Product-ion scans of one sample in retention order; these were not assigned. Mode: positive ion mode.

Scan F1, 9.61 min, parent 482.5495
| m/z | rel. int. |
|---|---|
| 226.253 | 24 |
| 231.247 | 14 |
| 254.283 | 100 |
| 255.285 | 24 |
| 258.276 | 47 |
| 259.282 | 14 |
| 282.318 | 28 |
| 464.510 | 47 |
| 465.521 | 19 |
| 480.513 | 48 |

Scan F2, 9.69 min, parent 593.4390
| m/z | rel. int. |
|---|---|
| 123.043 | 30 |
| 479.236 | 32 |
| 531.374 | 38 |
| 532.360 | 52 |
| 532.421 | 34 |
| 533.414 | 50 |
| 575.408 | 64 |
| 590.058 | 41 |
| 591.388 | 100 |
| 591.505 | 37 |

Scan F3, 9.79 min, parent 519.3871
| m/z | rel. int. |
|---|---|
| 201.159 | 21 |
| 226.951 | 34 |
| 270.307 | 29 |
| 321.181 | 21 |
| 407.234 | 100 |
| 408.240 | 26 |
| 501.344 | 23 |
| 516.457 | 28 |
| 517.286 | 28 |
| 517.443 | 45 |

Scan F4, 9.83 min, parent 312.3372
| m/z | rel. int. |
|---|---|
| 99.100 | 80 |
| 104.035 | 80 |
| 112.117 | 100 |
| 115.079 | 84 |
| 121.058 | 89 |
| 153.093 | 78 |
| 176.038 | 73 |
| 190.131 | 95 |
| 294.316 | 100 |
| 310.250 | 73 |

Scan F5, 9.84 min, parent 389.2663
| m/z | rel. int. |
|---|---|
| 123.079 | 50 |
| 137.096 | 46 |
| 167.908 | 44 |
| 168.107 | 53 |
| 182.995 | 49 |
| 240.166 | 44 |
| 275.169 | 52 |
| 289.142 | 69 |
| 331.196 | 50 |
| 387.237 | 100 |

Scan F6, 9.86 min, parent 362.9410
| m/z | rel. int. |
|---|---|
| 68.041 | 21 |
| 158.962 | 51 |
| 167.110 | 22 |
| 226.953 | 41 |
| 303.156 | 23 |
| 360.273 | 21 |
| 361.167 | 28 |
| 361.192 | 33 |
| 361.227 | 90 |
| 361.274 | 100 |

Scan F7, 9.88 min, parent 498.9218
| m/z | rel. int. |
|---|---|
| 158.961 | 12 |
| 181.049 | 87 |
| 182.056 | 14 |
| 199.059 | 21 |
| 226.951 | 100 |
| 255.118 | 16 |
| 496.335 | 19 |
| 496.567 | 25 |
| 497.268 | 13 |
| 497.361 | 13 |

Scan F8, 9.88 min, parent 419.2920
| m/z | rel. int. |
|---|---|
| 129.049 | 41 |
| 191.230 | 39 |
| 238.138 | 47 |
| 291.237 | 41 |
| 309.119 | 42 |
| 402.300 | 60 |
| 416.752 | 52 |
| 417.209 | 71 |
| 417.297 | 100 |
| 417.336 | 68 |

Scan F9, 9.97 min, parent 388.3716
| m/z | rel. int. |
|---|---|
| 127.074 | 84 |
| 179.101 | 82 |
| 193.081 | 81 |
| 194.192 | 84 |
| 203.163 | 100 |
| 236.041 | 77 |
| 251.052 | 89 |
| 262.111 | 84 |
| 329.260 | 96 |
| 386.710 | 77 |

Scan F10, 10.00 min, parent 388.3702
| m/z | rel. int. |
|---|---|
| 137.098 | 78 |
| 140.041 | 78 |
| 150.135 | 79 |
| 183.113 | 78 |
| 219.101 | 100 |
| 249.110 | 78 |
| 251.087 | 95 |
| 291.125 | 97 |
| 301.133 | 78 |
| 374.915 | 83 |

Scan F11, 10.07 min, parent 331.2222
| m/z | rel. int. |
|---|---|
| 97.064 | 69 |
| 121.067 | 100 |
| 122.098 | 82 |
| 133.023 | 69 |
| 175.067 | 94 |
| 188.220 | 69 |
| 195.047 | 78 |
| 240.259 | 76 |
| 253.045 | 76 |
| 304.204 | 69 |

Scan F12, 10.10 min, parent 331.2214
| m/z | rel. int. |
|---|---|
| 109.099 | 100 |
| 123.046 | 75 |
| 128.956 | 100 |
| 151.107 | 77 |
| 152.815 | 85 |
| 163.102 | 71 |
| 178.128 | 81 |
| 240.268 | 94 |
| 241.120 | 81 |
| 329.190 | 85 |

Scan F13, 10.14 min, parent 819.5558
| m/z | rel. int. |
|---|---|
| 117.105 | 23 |
| 327.901 | 24 |
| 371.159 | 29 |
| 466.533 | 48 |
| 480.549 | 100 |
| 481.549 | 27 |
| 760.500 | 24 |
| 815.537 | 24 |
| 816.562 | 61 |
| 817.570 | 25 |

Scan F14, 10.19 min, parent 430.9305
| m/z | rel. int. |
|---|---|
| 158.965 | 69 |
| 165.089 | 24 |
| 205.086 | 22 |
| 226.950 | 100 |
| 274.195 | 18 |
| 359.307 | 16 |
| 429.251 | 28 |
| 429.302 | 17 |
| 429.307 | 22 |
| 429.372 | 30 |

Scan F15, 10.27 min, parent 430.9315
| m/z | rel. int. |
|---|---|
| 135.129 | 37 |
| 158.964 | 100 |
| 165.089 | 56 |
| 226.949 | 58 |
| 321.166 | 40 |
| 361.237 | 37 |
| 373.236 | 51 |
| 375.205 | 45 |
| 384.876 | 40 |
| 428.461 | 39 |

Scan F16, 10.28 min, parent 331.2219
| m/z | rel. int. |
|---|---|
| 111.076 | 82 |
| 111.116 | 100 |
| 125.094 | 77 |
| 127.076 | 89 |
| 194.991 | 80 |
| 246.218 | 84 |
| 265.106 | 80 |
| 273.013 | 82 |
| 273.166 | 84 |
| 275.161 | 95 |

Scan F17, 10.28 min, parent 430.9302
| m/z | rel. int. |
|---|---|
| 136.049 | 32 |
| 158.964 | 100 |
| 159.120 | 32 |
| 163.111 | 30 |
| 165.088 | 46 |
| 207.094 | 29 |
| 226.949 | 40 |
| 325.712 | 32 |
| 429.219 | 34 |
| 429.298 | 38 |

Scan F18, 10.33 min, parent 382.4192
| m/z | rel. int. |
|---|---|
| 107.967 | 20 |
| 108.054 | 11 |
| 140.152 | 12 |
| 158.154 | 100 |
| 159.157 | 11 |
| 173.020 | 11 |
| 234.098 | 11 |
| 241.844 | 11 |
| 315.206 | 11 |
| 315.231 | 12 |

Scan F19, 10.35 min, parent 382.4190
| m/z | rel. int. |
|---|---|
| 109.101 | 8 |
| 123.081 | 7 |
| 158.153 | 100 |
| 159.157 | 13 |
| 164.922 | 6 |
| 172.169 | 9 |
| 176.161 | 6 |
| 291.102 | 6 |
| 313.135 | 6 |
| 334.358 | 7 |

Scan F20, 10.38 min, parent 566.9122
| m/z | rel. int. |
|---|---|
| 158.964 | 37 |
| 226.950 | 100 |
| 282.318 | 27 |
| 338.281 | 13 |
| 453.402 | 12 |
| 479.527 | 15 |
| 563.365 | 30 |
| 564.374 | 20 |
| 564.425 | 14 |
| 565.369 | 24 |

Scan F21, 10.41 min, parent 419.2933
| m/z | rel. int. |
|---|---|
| 100.074 | 100 |
| 245.145 | 55 |
| 255.273 | 64 |
| 293.125 | 75 |
| 334.353 | 79 |
| 335.184 | 65 |
| 364.360 | 71 |
| 365.366 | 74 |
| 417.254 | 81 |
| 417.283 | 56 |

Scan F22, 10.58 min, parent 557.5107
| m/z | rel. int. |
|---|---|
| 169.055 | 36 |
| 200.150 | 37 |
| 226.951 | 44 |
| 282.225 | 36 |
| 428.285 | 40 |
| 499.353 | 51 |
| 501.348 | 38 |
| 554.359 | 42 |
| 555.350 | 45 |
| 555.470 | 100 |

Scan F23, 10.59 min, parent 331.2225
| m/z | rel. int. |
|---|---|
| 119.086 | 100 |
| 122.929 | 80 |
| 155.072 | 84 |
| 209.113 | 61 |
| 219.207 | 43 |
| 265.174 | 50 |
| 268.252 | 95 |
| 273.141 | 75 |
| 314.175 | 80 |
| 327.713 | 64 |

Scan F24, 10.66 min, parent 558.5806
| m/z | rel. int. |
|---|---|
| 121.104 | 34 |
| 158.965 | 49 |
| 218.918 | 73 |
| 337.152 | 44 |
| 449.295 | 54 |
| 501.463 | 42 |
| 555.421 | 42 |
| 555.480 | 100 |
| 556.350 | 34 |
| 556.471 | 41 |

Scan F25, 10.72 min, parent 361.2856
| m/z | rel. int. |
|---|---|
| 90.978 | 43 |
| 151.076 | 43 |
| 154.088 | 40 |
| 158.963 | 100 |
| 177.014 | 43 |
| 216.075 | 40 |
| 226.954 | 40 |
| 235.127 | 67 |
| 305.133 | 42 |
| 359.209 | 60 |

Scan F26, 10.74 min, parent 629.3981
| m/z | rel. int. |
|---|---|
| 158.964 | 25 |
| 226.949 | 33 |
| 287.076 | 34 |
| 417.375 | 27 |
| 541.528 | 25 |
| 567.460 | 24 |
| 611.532 | 27 |
| 627.414 | 41 |
| 627.523 | 100 |
| 627.585 | 30 |

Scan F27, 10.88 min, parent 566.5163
| m/z | rel. int. |
|---|---|
| 158.963 | 81 |
| 226.950 | 100 |
| 282.318 | 88 |
| 296.215 | 45 |
| 414.373 | 44 |
| 484.430 | 45 |
| 549.490 | 43 |
| 563.373 | 81 |
| 564.376 | 60 |
| 564.469 | 47 |

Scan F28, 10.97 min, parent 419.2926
| m/z | rel. int. |
|---|---|
| 255.174 | 60 |
| 258.140 | 62 |
| 288.797 | 61 |
| 293.130 | 78 |
| 317.142 | 56 |
| 333.198 | 53 |
| 360.228 | 100 |
| 373.287 | 58 |
| 417.251 | 88 |
| 417.301 | 71 |

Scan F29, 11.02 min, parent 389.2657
| m/z | rel. int. |
|---|---|
| 138.102 | 85 |
| 148.115 | 59 |
| 178.982 | 100 |
| 188.979 | 81 |
| 220.139 | 58 |
| 235.100 | 58 |
| 305.099 | 60 |
| 369.794 | 61 |
| 371.139 | 58 |
| 387.239 | 85 |

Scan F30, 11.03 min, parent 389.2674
| m/z | rel. int. |
|---|---|
| 50.931 | 77 |
| 103.872 | 86 |
| 121.071 | 62 |
| 149.027 | 69 |
| 233.151 | 63 |
| 263.160 | 62 |
| 277.115 | 77 |
| 335.114 | 70 |
| 387.190 | 93 |
| 387.228 | 100 |

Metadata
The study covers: Acropora, Porites
Mass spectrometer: maXis
Method: maXis qTOF positive mode
Setting: Starbuck island
Transect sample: E
Material: coral or algae tissue disc
Extract: 70% methanol
Project: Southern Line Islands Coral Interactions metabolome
